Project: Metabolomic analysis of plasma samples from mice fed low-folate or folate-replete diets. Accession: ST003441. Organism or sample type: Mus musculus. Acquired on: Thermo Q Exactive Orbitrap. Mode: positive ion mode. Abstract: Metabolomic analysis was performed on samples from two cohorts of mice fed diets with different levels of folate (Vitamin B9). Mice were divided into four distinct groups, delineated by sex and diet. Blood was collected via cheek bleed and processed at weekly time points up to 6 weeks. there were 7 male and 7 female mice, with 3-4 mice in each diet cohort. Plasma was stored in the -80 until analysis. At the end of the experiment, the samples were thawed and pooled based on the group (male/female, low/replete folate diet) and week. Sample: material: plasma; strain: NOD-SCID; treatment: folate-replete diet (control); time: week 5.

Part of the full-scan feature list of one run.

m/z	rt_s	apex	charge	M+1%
251.000	103	3.2e5	-	-
438.379	103	3.1e5	-	-
196.649	103	2.8e5	-	-
78.174	103	2.5e5	-	-
166.026	103	2.2e5	-	-
785.648	104	6.6e5	-	-
315.174	104	6.3e5	-	-
636.555	104	5.8e5	-	-
87.623	104	5.0e5	-	-
271.227	104	4.8e5	-	-
299.258	104	4.5e5	-	-
608.464	104	4.4e5	-	-
311.314	104	3.8e5	-	-
284.294	104	3.7e5	-	-
87.734	104	3.6e5	-	-
421.317	104	3.6e5	-	-
86.727	104	3.6e5	-	-
331.002	104	3.2e5	-	-
769.591	105	7.1e5	-	-
705.580	105	6.8e5	-	-
321.242	105	5.7e5	-	-
84.506	105	5.6e5	-	-
840.640	105	5.5e5	-	-
299.161	105	5.5e5	-	-
610.540	105	5.4e5	-	-
527.297	105	5.2e5	-	-
863.632	105	4.3e5	-	-
573.375	105	3.4e5	-	-
848.614	105	3.4e5	-	-
140.011	105	3.3e5	-	-
295.227	105	3.3e5	-	-
786.015	105	3.0e5	-	-
119.085	105	3.0e5	-	-
171.138	107	6.6e5	-	-
747.608	107	4.8e5	-	-
155.107	107	4.6e5	-	-
578.417	107	4.5e5	-	-
277.216	107	4.3e5	-	-
392.254	107	4.0e5	-	-
89.953	107	3.8e5	-	-
299.139	107	3.5e5	-	-
287.237	108	5.3e5	-	-
297.242	108	4.6e5	-	-
278.248	108	3.6e5	-	-
71.072	108	3.4e5	-	-
339.289	108	3.0e5	-	-
193.134	108	2.8e5	-	-
811.666	109	6.9e5	1	52
862.628	109	6.1e5	-	-
189.149	109	5.7e5	-	-
586.273	109	5.2e5	-	-
303.232	109	4.6e5	-	-
253.143	109	3.7e5	-	-
508.376	110	7.2e5	-	-
265.180	110	5.6e5	-	-
580.433	110	4.8e5	-	-
520.026	110	3.6e5	-	-
166.063	110	3.5e5	-	-
184.067	110	2.8e5	-	-
478.327	111	6.1e5	-	-
80.049	111	5.7e5	-	-
97.101	111	5.4e5	-	-
87.044	111	3.6e5	-	-
101.096	111	3.5e5	-	-
401.345	111	3.3e5	-	-
536.371	112	4.6e5	-	-
192.138	112	3.9e5	-	-
337.273	112	2.7e5	-	-
130.587	112	2.3e5	-	-
426.357	113	6.2e5	-	-
483.364	113	4.7e5	-	-
506.360	113	4.6e5	-	-
480.344	113	4.3e5	-	-
566.322	115	6.1e5	-	-
520.654	115	4.0e5	-	-
113.060	115	3.9e5	-	-
104.105	116	5.1e5	-	-
223.169	116	3.9e5	-	-
509.342	116	3.5e5	-	-
496.046	117	6.5e5	-	-
163.133	117	6.5e5	-	-
564.359	117	5.0e5	-	-
510.391	117	4.5e5	-	-
255.159	117	4.2e5	-	-
840.641	117	4.0e5	-	-
372.310	117	3.4e5	-	-
368.279	117	3.4e5	-	-
133.101	117	1.9e5	-	-
496.633	118	6.6e5	-	-
124.083	118	5.8e5	-	-
455.296	118	4.9e5	-	-
90.177	118	4.1e5	-	-
424.342	118	4.0e5	-	-
221.154	118	3.7e5	-	-
398.326	118	3.3e5	-	-
86.095	118	2.8e5	-	-
278.248	118	1.9e5	-	-
73.076	118	1.8e5	-	-
540.366	119	5.7e5	-	-
104.107	119	4.7e5	-	-
520.392	119	4.3e5	-	-
272.222	119	4.3e5	-	-
136.022	119	2.6e5	-	-
476.306	120	6.7e5	-	-
237.170	120	4.3e5	-	-
730.856	120	2.5e5	-	-
742.572	121	2.9e5	-	-
270.103	121	2.2e5	-	-
216.196	123	6.2e5	-	-
87.063	123	6.2e5	-	-
370.295	123	5.3e5	-	-
166.144	123	3.8e5	-	-
574.316	123	3.7e5	-	-
123.080	123	3.1e5	-	-
231.143	123	2.4e5	-	-
299.139	123	2.2e5	-	-
343.295	124	5.8e5	-	-
344.279	124	3.9e5	-	-
469.312	124	3.5e5	-	-
371.227	124	3.2e5	-	-
243.206	124	2.8e5	-	-
200.128	125	6.2e5	-	-
814.685	125	5.8e5	-	-
586.273	125	3.4e5	-	-
227.164	125	3.2e5	-	-
209.154	125	3.0e5	-	-
124.112	125	2.8e5	-	-
194.118	125	2.7e5	-	-
245.175	125	2.4e5	-	-
327.201	126	5.7e5	-	-
316.248	126	3.8e5	-	-
109.101	126	3.5e5	-	-
534.295	126	3.5e5	-	-
138.128	126	3.2e5	-	-
266.173	126	2.9e5	-	-
87.734	126	1.8e5	-	-
158.118	127	6.7e5	-	-
277.181	127	6.4e5	-	-
311.222	127	5.7e5	-	-
496.043	127	3.8e5	-	-
840.642	127	1.9e5	-	-
384.221	127	1.8e5	-	-
240.232	127	1.8e5	-	-
107.070	128	6.4e5	-	-
157.084	128	5.6e5	-	-
135.093	128	5.1e5	-	-
252.069	128	3.1e5	-	-
428.302	128	2.2e5	-	-
590.321	128	1.7e5	-	-
165.114	130	6.5e5	-	-
126.103	130	6.3e5	-	-
98.071	130	3.8e5	-	-
167.107	130	2.9e5	-	-
805.554	130	2.4e5	-	-
115.075	130	2.2e5	-	-
163.075	130	2.0e5	-	-
339.289	130	1.9e5	-	-
184.170	131	6.3e5	-	-
102.091	131	6.0e5	-	-
265.164	131	5.8e5	-	-
197.129	131	5.7e5	-	-
314.232	131	5.4e5	-	-
135.144	131	5.0e5	-	-
229.101	131	4.6e5	-	-
166.159	131	3.5e5	-	-
214.144	131	3.2e5	-	-
240.159	131	2.8e5	-	-
106.086	131	2.3e5	-	-
747.608	131	2.0e5	-	-
135.082	131	1.8e5	-	-
231.170	132	6.7e5	-	-
243.099	132	6.6e5	-	-
168.066	132	6.6e5	-	-
92.639	132	5.5e5	-	-
288.217	132	5.1e5	-	-
310.201	132	5.1e5	-	-
192.159	132	5.1e5	-	-
193.134	132	4.1e5	-	-
287.233	132	3.6e5	-	-
216.159	132	3.3e5	-	-
181.097	132	3.0e5	-	-
382.271	132	2.6e5	-	-
227.128	132	2.6e5	-	-
258.170	132	2.3e5	-	-
209.129	132	1.9e5	-	-
195.138	132	1.9e5	-	-
258.145	132	1.7e5	-	-
151.112	132	1.6e5	-	-
313.274	132	1.4e5	-	-
200.092	133	7.3e5	-	-
412.209	133	6.2e5	1	30
621.313	133	5.9e5	2	77
172.097	133	5.4e5	-	-
621.564	133	5.2e5	-	-
92.083	133	4.8e5	-	-
84.044	133	4.7e5	-	-
92.007	133	4.5e5	-	-
177.112	133	4.3e5	-	-
242.175	133	3.8e5	-	-
91.970	133	3.8e5	-	-
286.201	133	3.8e5	-	-
158.081	133	3.7e5	-	-
92.044	133	3.4e5	-	-
245.138	133	3.1e5	-	-
429.270	133	2.4e5	-	-
815.748	133	2.2e5	3	179
770.566	133	1.7e5	-	-
496.638	133	1.7e5	-	-
887.562	133	1.7e5	-	-
804.068	134	3.0e5	3	220
815.694	134	3.0e5	-	-
798.597	134	3.0e5	-	-
135.061	134	2.6e5	-	-
933.959	134	2.5e5	-	-
731.605	134	2.1e5	-	-
92.120	134	1.9e5	-	-
213.113	134	1.9e5	-	-
796.617	134	1.8e5	-	-
830.412	134	1.7e5	-	-
628.537	134	1.5e5	-	-
836.411	135	5.8e5	-	-
828.549	135	2.9e5	-	-
231.124	135	2.8e5	-	-
118.065	135	2.4e5	-	-
394.189	135	1.5e5	-	-
240.084	137	5.0e5	-	-
120.081	137	4.8e5	-	-
842.736	137	3.5e5	-	-
208.097	137	3.0e5	-	-
638.570	137	3.0e5	-	-
92.676	137	2.8e5	-	-
87.063	137	2.4e5	-	-
212.149	137	2.3e5	-	-
792.587	137	1.6e5	-	-
524.413	137	1.5e5	-	-
279.134	138	4.2e5	-	-
836.744	138	2.7e5	-	-
212.177	138	1.7e5	-	-
602.348	138	1.3e5	-	-
112.076	138	1.2e5	-	-
194.085	139	4.5e5	-	-
87.175	139	3.0e5	-	-
92.120	139	1.3e5	-	-
896.768	139	1.1e5	-	-
184.061	140	1.8e5	-	-
212.013	140	1.6e5	-	-
106.065	140	1.6e5	-	-
837.547	140	1.4e5	-	-
420.332	140	1.2e5	-	-
730.537	140	1.0e5	-	-
840.397	141	2.6e5	3	131
184.133	141	1.3e5	-	-
169.086	141	1.2e5	-	-
229.199	141	1.2e5	-	-
162.091	141	1.2e5	-	-
126.091	141	1.1e5	-	-
166.086	142	4.0e5	-	-
842.401	142	3.1e5	-	-
180.102	142	1.3e5	-	-
124.089	142	9.9e4	-	-
228.232	142	9.2e4	-	-
212.106	144	3.2e5	-	-
836.544	144	2.3e5	-	-
87.287	144	1.5e5	-	-
99.055	144	1.5e5	-	-
829.553	144	1.4e5	-	-
97.040	144	8.9e4	-	-
237.196	145	2.0e5	-	-
126.055	145	7.4e4	-	-
260.186	146	4.8e5	-	-
251.150	146	4.7e5	-	-
134.027	146	3.1e5	-	-
222.053	146	2.8e5	-	-
224.041	146	1.2e5	-	-
134.071	146	1.2e5	-	-
86.096	146	1.1e5	-	-
171.109	146	9.9e4	-	-
251.000	146	9.9e4	-	-
140.118	146	9.4e4	-	-
816.701	147	1.2e5	-	-
969.655	147	1.1e5	-	-
151.112	147	1.0e5	-	-
122.060	147	1.0e5	-	-
173.117	148	1.3e5	-	-
123.080	148	1.1e5	-	-
405.199	148	9.7e4	-	-
124.076	148	8.0e4	-	-
198.053	150	3.6e5	-	-
92.083	150	1.3e5	-	-
823.407	150	9.1e4	-	-
312.326	150	8.8e4	-	-
183.113	150	7.4e4	-	-
138.091	151	6.9e5	-	-
176.038	151	4.2e5	-	-
121.028	151	8.8e4	-	-
212.105	152	2.7e5	-	-
87.175	152	2.4e5	-	-
197.081	152	9.4e4	-	-
277.199	152	8.4e4	-	-
91.054	153	3.0e5	-	-
174.113	153	2.9e5	-	-
284.331	153	8.4e4	-	-
161.096	153	8.1e4	-	-
123.117	154	8.9e4	-	-
314.180	155	1.7e5	-	-
152.071	155	1.5e5	-	-
76.039	157	3.8e5	-	-
251.037	157	3.0e5	-	-
84.620	157	2.7e5	-	-
116.016	157	1.4e5	-	-
92.639	157	1.0e5	-	-
98.984	157	8.9e4	-	-
144.102	158	1.3e5	-	-
116.115	158	1.3e5	-	-
227.184	158	1.3e5	-	-
81.045	158	9.7e4	-	-
125.096	158	8.9e4	-	-
136.076	159	1.0e5	-	-
191.169	159	9.4e4	-	-
286.201	159	9.1e4	-	-
168.102	159	8.5e4	-	-
796.618	159	7.9e4	-	-
769.590	159	7.9e4	-	-
90.290	159	7.0e4	-	-
168.123	160	5.6e5	-	-
384.221	160	2.1e5	-	-
864.575	160	1.8e5	-	-
212.014	160	1.6e5	-	-
87.063	160	1.3e5	-	-
176.071	160	1.2e5	-	-
283.175	160	9.2e4	-	-
211.108	160	9.2e4	-	-
114.066	160	9.1e4	-	-
831.569	160	7.1e4	-	-
85.076	161	4.9e5	-	-
400.244	161	4.0e5	1	34
98.071	161	3.0e5	-	-
366.210	161	1.5e5	-	-
829.554	161	1.1e5	-	-
212.174	161	9.3e4	-	-
88.039	161	9.2e4	-	-
109.076	161	7.9e4	-	-
186.076	163	1.9e5	-	-
211.144	163	6.6e4	-	-
135.097	164	1.8e5	-	-
141.091	164	9.4e4	-	-
128.082	164	8.4e4	-	-
132.102	165	2.4e5	-	-
897.771	165	9.0e4	-	-
132.044	165	8.8e4	-	-
792.587	165	7.7e4	-	-
195.084	166	3.5e5	-	-
246.099	166	1.0e5	-	-
199.108	166	9.8e4	-	-
187.097	166	9.7e4	-	-
213.160	166	8.5e4	-	-
413.212	166	6.8e4	-	-
202.170	167	3.3e5	-	-
253.191	167	2.5e5	-	-
125.082	167	1.8e5	-	-
120.056	167	1.0e5	-	-
90.177	167	9.7e4	-	-
838.558	167	9.2e4	-	-
878.806	167	7.1e4	-	-
246.187	167	7.0e4	-	-
226.068	169	4.5e5	-	-
181.097	169	3.6e5	-	-
102.091	169	2.9e5	-	-
127.039	169	2.3e5	-	-
85.065	169	1.5e5	-	-
73.076	169	1.4e5	-	-
193.159	169	1.3e5	-	-
87.063	169	1.2e5	-	-
922.783	169	9.4e4	-	-
141.066	169	7.8e4	-	-
167.101	169	6.8e4	-	-
199.169	170	1.7e5	-	-
161.096	170	1.3e5	-	-
129.066	170	8.6e4	-	-
215.103	170	7.7e4	-	-
206.140	171	1.2e5	-	-
846.752	171	9.2e4	-	-
283.165	171	9.1e4	-	-
102.063	171	6.1e4	-	-
83.049	172	8.8e4	-	-
245.095	173	5.8e5	-	-
207.124	173	3.5e5	-	-
202.190	173	2.8e5	-	-
202.173	173	2.8e5	-	-
175.087	173	2.3e5	-	-
251.102	173	2.3e5	-	-
212.109	173	1.9e5	-	-
202.194	173	1.5e5	-	-
212.011	173	1.2e5	-	-
850.782	173	9.3e4	-	-
126.091	173	9.2e4	-	-
122.071	173	7.3e4	-	-
824.614	173	6.6e4	-	-
173.081	175	1.9e5	-	-
284.295	175	1.1e5	-	-
